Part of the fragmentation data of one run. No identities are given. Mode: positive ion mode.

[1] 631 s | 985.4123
|Product m/z|abundance|
|---|---|
|985.4050|1000|
|982.6760|14|
|956.7709|13|
|919.7795|18|
|856.7328|8|
|837.8016|17|
|653.5468|7|
|537.6092|10|
|536.6050|10|
|339.2921|11|
|184.0706|58|
|102.1280|18|
|88.1135|75|

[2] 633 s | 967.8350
|Product m/z|abundance|
|---|---|
|967.8403|769|
|909.7708|88|
|907.7606|139|
|882.7626|1000|

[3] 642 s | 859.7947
|Product m/z|abundance|
|---|---|
|842.7882|133|
|603.5215|77|
|602.5233|1000|
|601.5180|475|
|578.5157|87|
|577.5203|121|
|576.5082|246|
|575.5034|142|
|574.4936|86|
|565.6558|138|
|564.6393|76|
|537.5293|68|
|240.2739|60|
|184.0716|134|

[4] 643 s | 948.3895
|Product m/z|abundance|
|---|---|
|948.3909|1000|
|933.8088|27|
|933.7805|32|
|645.9427|101|
|644.9594|66|
|644.9330|126|
|643.9753|49|
|643.9297|205|
|643.5424|24|
|613.8892|63|
|612.8842|146|
|611.8826|83|
|565.6493|31|
|564.6423|75|

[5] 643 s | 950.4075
|Product m/z|abundance|
|---|---|
|950.4039|1000|
|646.9542|45|
|645.9500|406|
|644.9470|37|
|614.8919|15|
|613.8939|208|
|612.8807|38|
|565.6523|15|
|564.6473|13|

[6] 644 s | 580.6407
|Product m/z|abundance|
|---|---|
|580.6404|1000|
|567.6564|16|
|302.1440|105|
|301.1405|104|
|300.3260|41|
|284.3311|28|
|283.3249|6|
|282.3131|34|

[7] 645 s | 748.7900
|Product m/z|abundance|
|---|---|
|748.7886|1000|
|731.7646|36|
|731.7180|19|
|731.5666|19|
|713.7604|19|
|702.7792|33|
|692.7231|227|
|633.5756|133|
|607.5239|26|
|565.6437|50|
|564.6404|324|
|364.2647|21|
|340.3565|65|
|184.0726|34|

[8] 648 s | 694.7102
|Product m/z|abundance|
|---|---|
|694.7172|815|
|676.6957|156|
|579.5320|1000|
|379.3951|56|
|371.3561|48|
|370.3549|63|
|369.3464|31|
|338.3762|35|
|337.3444|31|
|323.3296|45|

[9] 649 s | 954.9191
|Product m/z|abundance|
|---|---|
|937.8210|81|
|872.7741|88|
|655.5651|50|
|653.5464|80|
|633.5798|135|
|627.5310|44|
|607.5687|37|
|564.6427|1000|

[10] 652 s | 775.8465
|Product m/z|abundance|
|---|---|
|758.8046|314|
|757.8265|552|
|757.8011|448|
|757.7571|313|
|733.7602|441|
|717.7799|479|
|717.7559|494|
|660.6064|780|
|634.5786|287|
|478.5053|255|
|422.4379|758|
|339.3049|699|
|339.2852|280|
|184.0731|1000|

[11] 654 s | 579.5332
|Product m/z|abundance|
|---|---|
|579.5340|1000|
|301.1414|738|

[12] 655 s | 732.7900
|Product m/z|abundance|
|---|---|
|732.7943|1000|
|714.5720|21|
|394.2970|64|
|393.2931|92|
|392.2907|61|
|383.3673|79|
|341.2946|123|
|340.3571|53|
|340.2911|225|
|339.2890|145|
|312.3250|43|
|301.2950|15|
|295.3189|12|
|184.0748|39|

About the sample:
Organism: Mus musculus
Sample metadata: material: dorsal root ganglia; strain: C57BL/6; time: 24 weeks of age; treatment: high-fat diet plus streptozotocin, diet reversed to control
Project: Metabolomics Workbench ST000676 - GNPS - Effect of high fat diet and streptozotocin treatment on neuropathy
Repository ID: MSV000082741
